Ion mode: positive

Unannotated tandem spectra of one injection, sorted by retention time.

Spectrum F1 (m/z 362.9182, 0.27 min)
198.9040	69
199.1347	22
218.8855	22
220.8853	23
226.9511	100
227.9135	21
227.9556	23
238.8998	40
248.8730	32
254.9836	23
266.8867	28
266.8986	36
293.1747	23
303.0302	25
306.8555	23
306.8904	23
317.1953	29
320.2480	25
323.9596	28
333.2024	23
337.8780	38
360.3120	40

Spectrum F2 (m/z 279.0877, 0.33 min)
201.0474	100
201.0603	13
202.0479	12
203.0015	12
203.0464	7
204.9682	7
205.1261	6
206.1227	7
207.0820	7
214.9333	7
216.0434	6
217.1563	7
219.0542	16
219.0735	7
225.1028	7
226.0408	8
238.0441	8
244.0833	7
246.9761	7
246.9977	7
248.9672	6
265.0119	6

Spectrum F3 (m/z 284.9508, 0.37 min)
197.0191	37
197.1781	28
198.0668	40
198.9554	30
208.9542	25
211.0683	31
213.0233	25
214.9274	100
216.9218	27
228.9523	28
233.1558	63
241.9666	35
244.9283	43
249.2209	37
250.8984	20
251.1070	36
267.0518	38
267.1293	30
269.1999	30
270.9534	25
271.1248	28
283.2580	31

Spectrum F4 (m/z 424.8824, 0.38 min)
220.9328	42
222.9423	11
226.9530	23
230.9160	10
239.1474	100
240.2030	7
245.1487	8
266.1620	7
271.1449	9
287.9534	7
288.9236	60
299.2713	7
307.0486	8
319.1504	8
331.9207	14
335.7107	9
357.1877	10
357.2121	8
363.8857	8
372.9116	7
386.7780	8
391.3676	8

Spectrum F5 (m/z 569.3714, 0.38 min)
226.9545	100
256.9596	29
266.8917	19
270.9553	23
272.8997	28
275.0178	14
288.9198	18
288.9518	13
296.9085	22
362.9251	19
363.9208	15
368.8831	23
371.2314	44
389.9093	13
430.9207	15
448.8050	14
498.8286	16
511.4031	13
523.8223	14
524.8345	13
527.8380	14
553.4330	15

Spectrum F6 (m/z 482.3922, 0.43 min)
203.8827	11
213.0233	12
214.0119	10
220.8830	10
255.0398	13
265.1789	11
270.9609	11
278.8926	17
283.1750	100
283.1925	18
283.8939	11
285.9205	12
286.9594	10
288.9176	27
304.9519	10
344.9124	13
358.8196	12
385.8664	13
402.9416	15
407.8763	10
428.9638	11
464.3734	11

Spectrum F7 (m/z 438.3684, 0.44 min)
197.1262	9
204.9200	11
211.9499	7
226.9539	9
229.0056	7
232.9082	21
239.1492	100
239.1826	10
240.1565	15
251.0657	7
255.9098	10
288.9284	8
304.9672	10
314.8469	11
330.3555	7
333.1968	7
377.1478	8
377.9091	17
379.9050	11
379.9444	7
381.9492	10
409.9348	7

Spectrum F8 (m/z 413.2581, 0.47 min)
198.9619	22
204.9154	43
211.9967	25
220.9348	38
226.9496	33
254.9689	22
274.9388	30
278.8976	66
300.9420	23
301.1452	56
303.9582	25
306.9279	22
314.9256	33
317.9487	32
321.8855	27
341.8530	25
344.8752	38
348.8167	28
386.9316	23
403.0154	24
411.2220	25
413.2630	100

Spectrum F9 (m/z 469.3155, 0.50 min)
226.9439	10
229.1608	8
240.9247	9
242.9343	10
243.9063	9
262.9168	17
262.9290	14
267.9230	10
283.1744	100
283.9205	10
288.9232	9
303.9262	17
322.1409	9
328.2083	9
334.9146	13
341.2437	13
354.9532	12
368.8870	18
398.9721	13
413.2729	17
438.9866	9
455.2938	11

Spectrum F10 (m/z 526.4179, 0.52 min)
199.1325	13
226.9503	66
255.9109	15
321.8250	12
327.2016	100
327.2327	18
328.2007	30
329.2379	17
332.9098	11
370.8923	11
400.0553	11
426.9244	10
431.9380	11
435.8171	11
435.8330	11
444.7917	11
447.0027	11
497.8481	13
498.8850	15
509.4062	17
518.9287	13
523.6029	25

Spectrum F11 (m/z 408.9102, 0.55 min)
195.1273	100
208.9055	22
239.1591	20
257.1024	14
270.9559	17
272.9424	40
272.9945	27
274.9822	14
294.9992	14
312.9240	13
314.9337	14
336.7296	14
338.9374	22
341.9464	14
349.1856	14
350.8934	21
350.9442	13
380.2309	14
381.9402	16
381.9582	14
391.3525	14
406.3275	22

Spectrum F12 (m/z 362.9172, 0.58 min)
198.9252	24
200.1708	21
200.9577	20
213.0054	21
216.9579	27
226.9549	100
227.9273	22
232.0713	26
236.8760	36
236.9660	29
241.9523	27
249.0276	23
251.8668	21
255.9770	21
263.9713	24
264.7478	26
292.9415	25
295.9548	47
296.9981	21
305.2408	41
334.9202	34
361.1926	23

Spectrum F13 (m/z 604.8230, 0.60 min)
200.9461	22
204.9069	16
226.9523	100
254.9764	24
262.9200	31
281.9070	17
288.9248	19
300.2519	17
308.9829	16
314.8034	15
330.9679	15
338.9411	15
398.9004	19
405.9188	16
465.1984	18
477.9231	21
493.8595	19
522.8207	17
534.8441	22
536.8475	34
536.8633	20
570.7082	15

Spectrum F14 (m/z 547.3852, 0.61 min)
221.1350	4
226.9489	13
282.8537	3
294.2057	3
305.1385	100
305.1722	6
306.1386	18
323.1480	26
323.2180	4
324.1484	3
334.9596	7
338.8932	3
352.9084	3
368.9715	4
381.9673	4
407.9133	3
410.8977	4
451.3013	3
452.9040	4
489.8111	3
490.8874	3
532.8332	4

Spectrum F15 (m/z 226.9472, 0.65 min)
199.0418	20
204.9704	13
206.9784	16
207.1899	19
208.1716	7
209.0250	14
209.1003	18
209.1202	17
210.0918	100
211.1795	8
215.0433	13
217.2398	7
222.1041	17
225.0522	14

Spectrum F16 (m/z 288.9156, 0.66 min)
199.9954	44
200.0885	49
200.9252	46
205.9534	41
213.1081	41
218.8560	56
218.9421	49
226.1559	56
227.0738	68
232.9559	44
234.0951	43
246.9785	43
248.1466	53
251.1118	51
253.8799	47
254.1629	46
270.1325	53
271.0970	44
271.1575	60
271.2760	47
287.1226	100
287.2188	50

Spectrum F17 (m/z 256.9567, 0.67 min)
196.1091	32
197.0405	22
199.0396	32
201.0944	24
202.1073	22
202.9722	28
208.2047	28
209.0848	29
221.1037	26
222.0973	24
225.1004	28
231.0177	35
237.1230	70
237.1522	25
238.1244	25
240.1024	100
240.2836	26
245.0500	57
255.0985	24
255.1354	79
255.1616	43
255.2159	23

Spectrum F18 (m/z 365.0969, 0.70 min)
199.0699	40
205.0530	36
205.0693	90
214.9838	33
218.8697	80
219.8706	38
221.0430	91
226.9831	38
230.1026	38
231.1324	38
238.0972	49
261.0702	71
262.1376	44
263.0089	44
281.1505	35
302.1305	40
304.1404	44
319.0632	51
320.1480	78
332.1162	34
336.9338	100
336.9469	45

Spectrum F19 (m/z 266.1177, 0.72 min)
203.0798	6
204.0885	2
205.0689	100
205.1054	3
206.0712	2
206.0870	2
208.0752	2
229.1207	5
232.1023	2
233.0926	6
247.1198	7
248.1108	10
250.1068	2
250.1194	2
250.1391	3
251.1021	2
264.1724	2

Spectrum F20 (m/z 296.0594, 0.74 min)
198.1056	16
201.0640	26
204.0532	19
205.9754	16
211.0928	18
217.1766	17
221.1105	18
223.1319	15
224.7469	15
231.1371	15
234.0705	29
235.1479	16
236.9950	100
238.1004	24
243.1411	19
250.1293	20
251.1118	18
251.1676	20
259.1338	18
277.1849	18
281.1724	15
294.2177	25

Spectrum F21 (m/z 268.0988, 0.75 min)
205.0625	49
207.0908	38
207.1062	33
209.1055	100
209.1261	68
211.1048	50
218.0822	37
220.1316	38
224.1232	78
227.1090	49
227.1280	32
233.1091	39
234.0670	32
240.1128	59
248.0936	57
248.1045	55
248.1275	60
249.0942	46
249.1218	39
250.1147	42
251.1173	44
266.1271	72

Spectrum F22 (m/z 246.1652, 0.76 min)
195.0836	23
197.1179	23
198.1789	25
199.1563	28
200.1231	21
200.1643	26
201.0098	23
203.1074	23
211.0725	33
211.0950	27
212.0903	26
213.1014	25
215.9444	29
216.1086	22
217.0145	35
227.1099	22
228.0660	27
230.0422	27
234.0600	22
244.0570	21
244.1200	35
246.1682	100

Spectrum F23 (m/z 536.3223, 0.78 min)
205.0673	4
518.3256	100
518.3860	2
519.3301	21
520.3286	5
534.3141	13
534.3480	2

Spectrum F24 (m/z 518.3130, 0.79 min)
205.0704	100
206.8661	23
220.1068	27
227.1699	24
232.1072	29
238.1480	24
295.0271	29
335.2200	36
368.2438	26
372.9529	23
384.9629	30
426.1024	36
453.1568	26
455.2146	25
503.3139	52
515.2563	35
515.2800	40
516.2436	27
516.2679	33
516.2864	42
516.3709	53
518.3195	86

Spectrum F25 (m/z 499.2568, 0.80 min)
200.1361	9
205.0715	26
220.1031	14
226.0638	9
226.9542	12
261.0337	14
281.0415	9
283.1800	11
316.8787	9
317.1439	15
333.1586	12
363.9723	13
365.1042	11
373.0056	13
453.0070	11
464.4261	9
491.9742	12
496.3336	14
496.3670	16
497.2585	100
497.2725	95
497.3697	14

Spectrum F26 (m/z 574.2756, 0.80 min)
196.8708	45
205.0629	63
205.0777	65
220.8944	42
229.9830	46
282.1821	38
285.1844	57
301.0057	48
313.9597	47
318.2989	42
355.1262	37
393.2627	53
446.8570	44
471.7820	54
485.8536	37
507.3145	39
513.1985	46
527.7993	43
572.2950	100
572.3992	88
572.4430	37
574.2729	50

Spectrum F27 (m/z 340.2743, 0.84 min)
195.0819	21
205.0593	16
205.0705	27
207.0824	11
210.1067	10
211.0816	14
222.1054	48
223.0756	15
223.1069	100
236.0815	13
237.0970	26
238.0993	60
239.1083	48
240.2285	12
251.0724	53
251.1084	27
252.0674	16
252.0764	15
279.1001	29
322.1590	13
325.1489	13
338.2754	15

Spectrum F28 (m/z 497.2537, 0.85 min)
195.1209	16
226.9522	25
252.1018	17
283.1757	66
313.2777	72
313.2840	100
313.2881	71
317.1926	19
319.2277	33
393.2383	17
424.2924	19
424.7858	18
467.1375	22
467.8303	22
481.2890	16
495.1853	77
495.2027	19
495.2243	29
495.2406	23
495.2643	57
495.3675	38
495.5688	15

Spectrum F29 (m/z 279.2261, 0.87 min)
195.1347	49
195.1563	15
197.0986	17
201.0473	69
201.1683	18
203.0035	31
209.1540	95
210.1560	32
217.1044	16
219.0618	100
219.1799	16
220.0592	37
220.1987	21
221.0202	62
223.1722	56
224.1735	16
233.2738	20
237.1852	49
243.2517	18
261.2232	37
262.2232	29
277.2196	44

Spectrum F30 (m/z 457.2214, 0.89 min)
203.0551	30
205.0681	54
243.1362	44
269.1217	26
283.1726	34
295.9277	38
300.2863	32
311.1631	25
337.2627	31
337.2806	66
396.2824	26
401.2564	26
407.2999	72
437.1827	35
437.2010	75
439.2834	53
448.2885	25
455.2089	100
455.2837	26
455.3069	29
455.3222	30
455.3887	32
